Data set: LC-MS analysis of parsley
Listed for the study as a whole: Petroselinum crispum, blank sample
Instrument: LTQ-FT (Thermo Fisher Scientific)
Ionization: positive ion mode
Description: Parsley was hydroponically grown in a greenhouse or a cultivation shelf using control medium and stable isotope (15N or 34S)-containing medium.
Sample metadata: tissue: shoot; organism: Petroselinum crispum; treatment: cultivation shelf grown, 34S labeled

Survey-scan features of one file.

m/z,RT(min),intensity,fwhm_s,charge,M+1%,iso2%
690.2466,24.84,1.7e4,11,1,20,-
409.1115,24.84,1.6e4,11,-,-,-
394.0568,24.89,3.2e4,23,-,-,-
472.2406,24.89,3.0e4,15,-,-,-
515.2832,24.93,8.5e4,13,1,14,-
503.1991,24.93,2.3e4,13,1,10,-
734.1954,24.97,1.3e5,18,1,25,4
703.2656,24.97,1.3e5,18,1,19,3
490.2148,24.97,1.2e5,10,1,9,-
605.2312,24.97,1.0e5,10,1,13,3
1048.3835,24.97,7.5e4,10,1,36,5
1074.3366,24.97,5.4e4,15,1,30,11
506.2250,24.97,5.0e4,18,1,13,-
700.2583,24.97,5.0e4,15,2,46,-
427.1463,24.97,4.9e4,10,1,9,-
1048.8856,24.97,4.4e4,10,1,17,-
877.8116,24.97,4.3e4,10,-,-,-
363.1272,24.97,3.9e4,18,1,7,-
737.2748,24.97,3.9e4,10,-,-,-
622.2582,24.97,3.7e4,10,1,14,-
368.1049,24.97,3.5e4,18,1,5,-
341.1452,24.97,3.2e4,12,1,7,-
1045.3822,24.97,2.8e4,12,1,36,18
549.2413,24.97,2.4e4,10,1,14,-
725.2491,24.97,2.4e4,18,1,17,-
259.0819,24.97,2.3e4,12,-,-,-
385.1719,24.97,2.3e4,15,1,10,-
870.3271,24.97,2.2e4,12,2,65,-
530.1886,24.97,2.1e4,15,2,41,-
1047.8820,24.97,1.9e4,10,-,-,-
511.1448,24.97,1.7e4,10,-,-,-
830.3549,24.97,1.6e4,10,1,29,-
705.2423,25.01,4.3e4,18,1,18,17
663.2003,25.05,4.5e4,12,1,14,3
680.2265,25.05,3.2e4,13,1,17,-
284.0993,25.14,2.2e4,13,-,-,-
540.1235,25.18,5.7e4,19,1,13,6
394.1712,25.18,1.6e4,16,1,12,-
296.1706,25.37,1.5e4,34,1,10,-
324.2074,25.42,1.7e4,577,-,-,-
400.1463,25.46,1.9e4,12,-,-,-
462.1602,25.51,6.7e4,12,1,17,-
383.1447,25.51,4.9e4,14,1,13,-
416.1759,25.56,5.8e4,32,1,11,1
437.1055,25.56,1.7e4,26,1,12,4
424.1071,25.61,6.6e4,12,1,12,2
358.2070,25.61,4.5e4,12,1,9,-
351.1051,25.61,3.7e4,12,1,7,4
564.1333,25.71,2.8e4,11,1,15,-
418.1341,25.75,6.2e4,11,1,13,-
450.2094,25.80,1.7e4,11,1,14,-
485.0969,25.94,4.1e4,11,1,11,-
358.1709,26.03,1.7e4,14,1,12,-
540.1230,26.13,1.3e5,13,1,15,6
314.1446,26.13,5.2e4,11,1,9,-
335.0743,26.17,2.8e4,16,1,7,4
414.1974,26.17,1.7e4,10,-,-,-
394.1714,26.21,3.2e4,16,1,12,-
741.2781,26.26,2.6e4,13,3,80,-
403.1372,26.26,2.3e4,15,1,10,-
416.1767,26.30,1.4e5,13,1,10,-
582.7398,26.30,1.2e5,15,-,-,-
472.6896,26.30,1.0e5,18,2,33,-
568.2633,26.30,7.1e4,15,2,46,-
471.6847,26.30,6.9e4,18,-,-,-
361.1328,26.30,6.6e4,30,1,2,-
464.2022,26.30,6.3e4,18,1,8,-
445.2286,26.30,6.2e4,18,1,13,-
575.2577,26.30,4.2e4,15,2,38,-
382.2079,26.30,4.0e4,15,1,10,-
240.1445,26.30,3.6e4,18,-,-,-
339.1556,26.30,3.6e4,10,1,8,-
437.1064,26.30,3.4e4,13,1,10,5
261.0739,26.30,2.6e4,18,1,6,-
560.2046,26.30,2.2e4,13,1,23,-
674.1734,26.30,2.2e4,13,1,19,-
414.1976,26.34,3.1e4,18,1,11,-
314.1449,26.38,5.8e4,18,-,-,-
509.1889,26.38,2.8e4,23,1,9,-
572.1411,26.38,2.2e4,12,1,21,-
300.1655,26.47,6.9e4,10,-,-,-
303.0845,26.55,1.7e4,29,1,11,-
282.1550,26.59,2.8e4,17,1,8,-
310.1864,26.59,1.6e4,20,1,10,-
448.2184,26.63,3.8e4,19,1,12,-
223.1179,26.63,3.4e4,10,-,-,-
516.0771,26.63,3.4e4,12,1,42,10
305.1211,26.63,3.3e4,22,1,7,-
487.1235,26.63,1.8e4,15,1,12,-
459.2345,26.63,1.7e4,22,1,19,-
564.1347,26.67,4.5e4,15,1,11,-
481.1569,26.67,3.7e4,15,1,6,-
481.1023,26.67,1.8e4,12,-,-,-
361.6347,26.71,1.8e4,24,2,37,-
352.0867,26.75,1.3e5,15,1,8,-
385.1710,26.75,1.3e5,15,1,11,1
575.2576,26.75,1.1e5,15,2,45,-
361.1329,26.75,9.7e4,15,1,7,2
489.1932,26.75,7.0e4,19,1,13,-
240.1445,26.75,5.9e4,19,1,6,-
261.0739,26.75,5.7e4,15,1,7,4
325.1136,26.75,4.7e4,15,1,8,-
582.2463,26.75,3.8e4,15,-,-,-
720.2520,26.75,3.1e4,19,1,22,5
585.2415,26.75,2.9e4,15,2,38,-
467.2110,26.75,2.5e4,15,1,20,-
711.3045,26.75,2.2e4,19,1,17,-
280.1396,26.75,1.9e4,15,-,-,-
353.1469,26.79,2.1e4,19,2,25,-
691.2985,26.79,2.1e4,19,1,26,-
291.0845,26.83,1.6e4,15,-,-,-
414.1974,26.87,4.4e4,17,1,9,-
321.1675,26.87,3.8e4,10,1,9,-
435.1270,26.87,1.8e4,15,1,14,-
537.1821,26.91,4.0e4,25,1,15,-
564.1339,26.95,3.7e4,15,1,16,-
604.1404,26.99,2.6e4,18,1,15,-
300.1652,27.04,1.2e5,15,1,9,-
448.2177,27.04,5.9e4,18,1,14,-
603.2259,27.04,3.8e4,10,1,16,-
352.0862,27.12,5.7e4,16,1,9,-
270.1548,27.12,2.6e4,10,-,-,-
241.0543,27.21,3.7e4,13,-,-,-
697.2024,27.21,1.6e4,16,1,23,-
479.1376,27.30,2.2e4,18,1,12,-
622.2341,27.34,7.6e4,21,1,18,3
393.1031,27.34,4.0e4,18,1,11,-
502.2137,27.34,2.3e4,21,1,13,-
552.1016,27.34,1.7e4,21,1,15,6
312.1290,27.38,5.6e4,18,1,6,-
604.1406,27.38,3.1e4,13,1,13,-
627.1544,27.38,1.7e4,13,1,20,-
460.1818,27.43,3.5e4,16,1,14,-
588.1457,27.43,2.9e4,18,1,14,-
471.1978,27.43,2.6e4,13,1,16,-
402.2336,27.47,5.2e4,16,1,12,-
402.1974,27.47,3.7e4,16,1,10,-
395.1318,27.47,2.4e4,18,1,12,-
429.2236,27.47,1.9e4,16,1,20,-
453.1374,27.51,2.5e4,15,-,-,-
298.1862,27.56,5.1e4,28,1,8,-
418.2077,27.56,4.8e4,18,1,16,-
330.9989,27.56,2.1e4,18,1,11,-
537.1821,27.60,5.4e4,13,1,13,2
488.1624,27.64,2.8e4,15,1,9,-
615.1735,27.68,2.8e4,30,1,13,-
265.0922,27.68,2.2e4,8,1,22,-
527.1076,27.73,5.9e4,44,1,9,4
559.1979,27.77,9.3e4,17,2,43,-
487.2038,27.77,7.1e4,12,1,10,-
736.2751,27.77,6.7e4,15,2,50,-
913.3536,27.77,5.2e4,12,2,70,-
401.2225,27.77,3.9e4,15,-,-,-
728.3478,27.77,2.6e4,12,-,-,-
427.1464,27.77,2.4e4,12,-,-,-
728.2896,27.77,1.9e4,12,2,54,-
504.2309,27.77,1.8e4,12,-,-,-
619.2475,27.77,1.7e4,12,-,-,-
666.2839,27.81,8.5e4,15,1,14,3
495.1125,27.81,8.2e4,15,1,10,-
393.1047,27.81,3.6e4,10,1,8,-
622.2365,27.85,5.8e4,12,1,15,-
460.1829,27.85,2.0e4,15,-,-,-
687.2135,27.85,1.9e4,15,1,20,-
312.1297,27.85,1.6e4,15,-,-,-
402.2343,27.89,8.0e4,12,1,10,-
453.1381,27.89,3.7e4,12,1,10,-
395.1324,27.89,3.0e4,12,1,10,-
432.2089,27.89,2.1e4,12,-,-,-
588.1467,27.93,2.2e4,10,-,-,-
320.1348,27.97,1.9e4,15,1,9,-
377.1429,28.10,5.8e4,19,1,8,-
733.2744,28.10,3.5e4,14,1,18,19
762.2268,28.14,1.4e5,19,1,25,4
731.2977,28.14,1.1e5,14,1,17,3
619.2471,28.14,8.0e4,9,1,13,-
504.2308,28.14,6.6e4,9,1,11,-
427.1462,28.14,5.6e4,9,1,8,-
457.1933,28.14,5.6e4,12,1,12,-
355.1610,28.14,5.4e4,14,1,10,-
382.1207,28.14,5.1e4,19,2,27,-
912.8516,28.14,4.9e4,9,-,-,-
728.2895,28.14,4.8e4,14,2,60,-
1090.4319,28.14,3.9e4,9,2,87,-
1116.3851,28.14,3.7e4,14,1,38,10
551.2121,28.14,3.2e4,14,2,44,-
517.2149,28.14,2.6e4,14,1,15,-
905.3678,28.14,2.4e4,12,2,70,-
753.2810,28.14,2.3e4,14,1,24,-
577.2729,28.14,2.2e4,12,1,18,-
1087.4311,28.14,2.0e4,14,1,43,26
259.0820,28.14,1.7e4,12,-,-,-
735.7718,28.14,1.5e4,14,-,-,-
520.2261,28.17,3.2e4,22,1,23,-
408.0725,28.21,4.9e4,44,-,-,-
402.1983,28.21,3.0e4,14,1,10,-
526.0997,28.25,1.8e4,49,-,-,-
468.1870,28.34,3.4e4,13,1,14,-
430.2073,28.38,5.6e4,15,1,12,-
511.1423,28.42,1.4e5,15,1,15,4
490.2130,28.42,1.0e5,15,1,14,2
638.2653,28.42,8.2e4,13,1,23,-
473.1866,28.42,6.3e4,13,1,12,-
512.2491,28.42,5.7e4,13,1,18,-
495.1686,28.42,4.0e4,15,1,12,10
418.1712,28.42,3.8e4,13,1,12,-
622.2345,28.47,2.7e4,13,1,16,13
482.2022,28.51,9.1e4,13,1,20,-
550.2496,28.51,6.5e4,10,1,20,-
402.1975,28.55,2.1e4,13,-,-,-
334.1500,28.55,1.8e4,15,1,11,-
423.1269,28.55,1.6e4,13,1,13,-
231.0501,28.60,2.0e4,8,-,-,-
382.1713,28.64,6.1e4,12,1,9,-
655.2458,28.67,1.0e5,14,1,18,4
672.2724,28.67,1.7e4,14,-,-,-
390.0489,28.67,1.6e4,23,-,-,-
627.1543,28.71,1.4e5,16,1,15,3
277.0921,28.71,1.1e5,16,1,8,-
340.1607,28.71,9.2e4,16,1,9,-
936.2064,28.71,8.3e4,12,1,72,15
642.1103,28.71,6.3e4,16,1,41,4
611.1807,28.71,5.8e4,14,1,14,-
249.0609,28.71,5.5e4,14,1,5,-
907.2529,28.71,5.5e4,14,1,21,6
231.0503,28.71,5.3e4,14,1,6,-
616.1585,28.71,4.8e4,12,2,38,-
461.0936,28.71,4.2e4,14,1,12,-
613.1571,28.71,3.0e4,16,1,16,11
317.0848,28.71,2.3e4,16,1,9,-
571.1886,28.71,2.2e4,14,1,14,-
763.2065,28.71,1.6e4,9,2,50,-
469.1106,28.75,3.3e4,14,1,8,-
638.2666,28.79,6.7e4,14,1,18,3
776.1679,28.79,6.0e4,14,1,17,3
754.2782,28.79,1.7e4,14,1,32,-
462.2335,28.87,1.3e5,23,1,18,2
550.2500,28.87,6.1e4,11,1,20,-
528.2445,28.87,3.1e4,11,1,24,6
530.2602,28.90,5.3e4,46,1,20,-
547.2503,28.90,3.6e4,11,1,20,-
662.3025,28.90,1.9e4,16,1,34,-
476.2128,28.98,6.6e4,12,1,16,-
518.2235,28.98,5.3e4,12,1,16,17
658.2708,28.98,3.2e4,14,1,25,-
334.1500,29.02,1.8e4,14,1,11,-
249.0609,29.06,2.9e4,12,-,-,-
335.1107,29.06,2.1e4,42,1,9,6
655.2457,29.10,8.7e4,12,1,21,-
384.1156,29.10,7.4e4,12,1,9,-
378.1764,29.10,4.3e4,12,1,12,-
493.1924,29.10,3.7e4,15,1,15,-
342.2127,29.10,2.2e4,33,1,10,-
525.1458,29.14,1.3e5,15,1,16,1
606.2249,29.14,1.2e5,15,1,17,-
497.1144,29.14,1.2e5,15,1,15,1
543.1566,29.14,1.1e5,15,1,15,2
479.1040,29.14,8.5e4,15,1,10,-
277.0921,29.14,7.6e4,17,1,7,-
231.0503,29.14,3.6e4,15,-,-,-
642.1103,29.14,3.3e4,15,-,-,-
936.2070,29.14,2.7e4,12,1,69,19
613.1571,29.14,2.1e4,15,-,-,-
672.2724,29.14,2.1e4,12,1,24,-
461.0937,29.14,2.0e4,15,1,12,-
907.2530,29.14,1.8e4,15,1,38,13
628.1586,29.14,1.5e4,17,-,-,-
340.1606,29.18,7.2e4,17,1,9,-
372.1868,29.18,6.9e4,15,1,10,-
666.2827,29.18,6.4e4,12,1,17,4
611.1807,29.18,3.2e4,15,-,-,-
317.0848,29.18,1.7e4,17,1,7,-
389.0412,29.18,1.7e4,20,-,-,-
308.1344,29.22,1.8e4,17,1,11,-
532.2242,29.31,3.5e4,13,1,13,-
493.1920,29.44,3.2e4,14,-,-,-
510.2187,29.44,2.4e4,14,1,17,-
432.1506,29.49,3.4e4,14,1,11,-
220.1183,29.53,1.6e4,8,-,-,-
403.1366,29.58,1.2e5,21,1,13,5
410.2386,29.58,1.1e5,16,1,14,-
675.3075,29.58,7.1e4,13,1,19,4
751.3368,29.58,3.3e4,16,1,28,6
387.1630,29.58,2.5e4,19,1,11,-
767.3110,29.58,2.0e4,16,1,26,-
497.2231,29.66,6.0e4,27,1,15,-
450.1609,29.71,4.2e4,16,-,-,-
533.0595,29.71,2.3e4,16,-,-,-
220.1181,29.80,4.6e4,19,-,-,-
479.2126,29.84,3.1e4,14,1,14,-
328.1605,29.84,2.7e4,29,1,9,-
535.1792,29.84,2.3e4,11,1,12,-
372.2231,29.84,1.5e4,14,1,11,-
347.1701,29.93,3.7e4,14,1,10,-
220.1181,29.98,6.3e4,16,1,6,-
533.0593,30.02,2.4e4,14,1,13,-
625.1768,30.02,2.4e4,25,1,17,-
362.1284,30.12,2.2e4,14,1,8,-
506.1872,30.25,4.1e4,14,1,13,-
515.1168,30.34,2.9e4,14,1,14,13
368.2284,30.39,2.8e4,14,1,11,-
366.2126,30.44,4.2e4,22,1,10,3
506.1879,30.57,3.1e4,13,1,15,-
413.1663,30.61,2.6e4,8,1,10,-
693.3196,30.61,2.0e4,10,1,21,-
339.0925,30.65,1.3e5,33,-,-,-
842.3522,30.65,1.2e5,13,1,28,-
413.2022,30.65,8.7e4,24,1,12,2
451.1221,30.65,7.2e4,15,-,-,-
321.0821,30.65,6.7e4,33,1,7,-
751.2526,30.65,5.7e4,10,1,19,4
677.1791,30.65,3.9e4,10,1,15,-
889.3219,30.65,1.8e4,10,1,29,-
319.1367,30.82,5.3e4,15,1,9,-
610.3292,30.82,4.9e4,15,1,15,4
631.2589,30.82,3.5e4,15,1,17,-
297.1549,30.82,3.1e4,20,1,7,-
350.0665,30.82,2.7e4,15,1,7,-
386.2028,30.82,2.3e4,17,1,11,-
763.2328,30.86,6.3e4,15,1,24,5
726.3409,30.86,3.7e4,20,1,18,4
547.2613,30.86,1.6e4,20,1,17,-
842.3519,30.94,1.2e5,12,1,28,5
878.2379,30.94,5.7e4,12,1,62,9
458.2243,30.94,4.1e4,17,-,-,-
512.0834,30.94,3.3e4,15,1,25,-
863.2825,30.94,1.5e4,15,-,-,-
504.2084,31.07,5.7e4,13,1,17,-
451.1794,31.07,2.7e4,13,1,11,-
458.1401,31.07,2.6e4,13,1,12,-
488.1982,31.11,2.4e4,27,1,12,-
502.1770,31.20,7.0e4,14,1,14,2
425.0929,31.20,4.5e4,14,1,11,-
480.1091,31.25,1.6e4,14,1,12,-
623.1821,31.39,1.1e5,14,1,25,3
326.1449,31.39,4.3e4,33,1,7,-
640.2093,31.39,2.4e4,11,1,13,-
413.2023,31.39,2.3e4,17,1,10,-
410.1662,31.43,3.3e4,17,1,10,-
410.1400,31.48,2.2e4,28,1,11,-
394.1450,31.53,3.8e4,33,1,9,-
630.1754,31.53,2.6e4,28,1,14,-
542.2077,31.58,3.0e4,22,1,15,-
477.1245,31.67,6.2e4,17,1,12,-
474.1738,31.72,4.6e4,16,1,14,-
629.1718,31.76,9.8e4,30,-,-,-
407.0956,31.76,6.3e4,29,1,9,4
414.1976,31.76,3.4e4,16,1,9,-
386.1664,31.76,2.6e4,16,1,8,-
384.1871,31.81,2.4e4,16,1,8,-
457.2288,31.81,1.9e4,22,1,12,-
480.2209,31.89,1.4e5,29,1,20,1
471.2445,31.89,2.7e4,30,-,-,-
489.1382,31.89,1.5e4,31,1,17,-
468.2089,31.94,2.5e4,31,1,11,-
347.1707,32.02,8.7e4,21,1,11,-
710.3616,32.02,7.5e4,15,1,27,3
369.1529,32.02,5.3e4,21,1,10,-
447.0960,32.02,4.4e4,21,1,10,-
746.2473,32.02,3.9e4,15,1,50,6
509.2245,32.02,2.0e4,13,1,12,-
717.2937,32.02,1.7e4,15,1,19,-
400.0828,32.02,1.6e4,15,1,26,-
525.2189,32.15,9.2e4,26,1,19,1
378.1402,32.28,3.9e4,29,1,11,-
520.1672,32.28,2.4e4,13,1,15,-
300.0930,32.33,4.2e4,13,1,8,-
354.1188,32.42,3.8e4,16,1,12,-
486.1617,32.42,2.1e4,16,1,18,-
471.2076,32.46,1.3e5,27,1,16,1
430.2289,32.46,3.5e4,16,1,10,-
527.2346,32.46,2.5e4,27,1,16,3
413.2023,32.46,1.9e4,13,1,13,-
378.1764,32.51,2.3e4,16,1,10,-
481.1926,32.51,1.9e4,26,-,-,-
406.2079,32.55,2.4e4,16,1,12,-
442.1924,32.59,8.3e4,29,1,13,-
361.1499,32.59,1.9e4,18,1,12,-
525.2188,32.68,4.5e4,23,1,18,-
386.2027,32.68,3.3e4,17,1,10,-
249.0608,32.68,2.6e4,8,-,-,-
309.1647,32.72,8.5e4,17,1,9,-
231.0502,32.72,3.3e4,7,-,-,-
694.3143,32.72,1.9e4,12,1,26,-
438.1978,32.72,1.6e4,15,1,17,-
403.0570,32.76,2.3e4,33,-,-,-
471.2444,32.76,1.6e4,38,-,-,-
655.1859,32.80,1.3e5,31,1,18,3
354.1763,32.80,1.3e5,33,1,9,-
291.1077,32.80,1.0e5,24,1,8,-
503.1880,32.80,7.5e4,19,1,13,-
639.2120,32.80,6.2e4,28,1,18,-
249.0609,32.80,5.0e4,28,-,-,-
670.1420,32.80,5.0e4,28,1,28,5
331.1005,32.80,3.6e4,28,1,9,-
978.2535,32.80,3.6e4,12,1,69,19
641.1886,32.80,2.8e4,31,1,17,10
490.1341,32.80,2.7e4,14,1,11,-
949.3001,32.80,2.1e4,14,1,45,12
404.0645,32.80,1.8e4,19,1,11,-
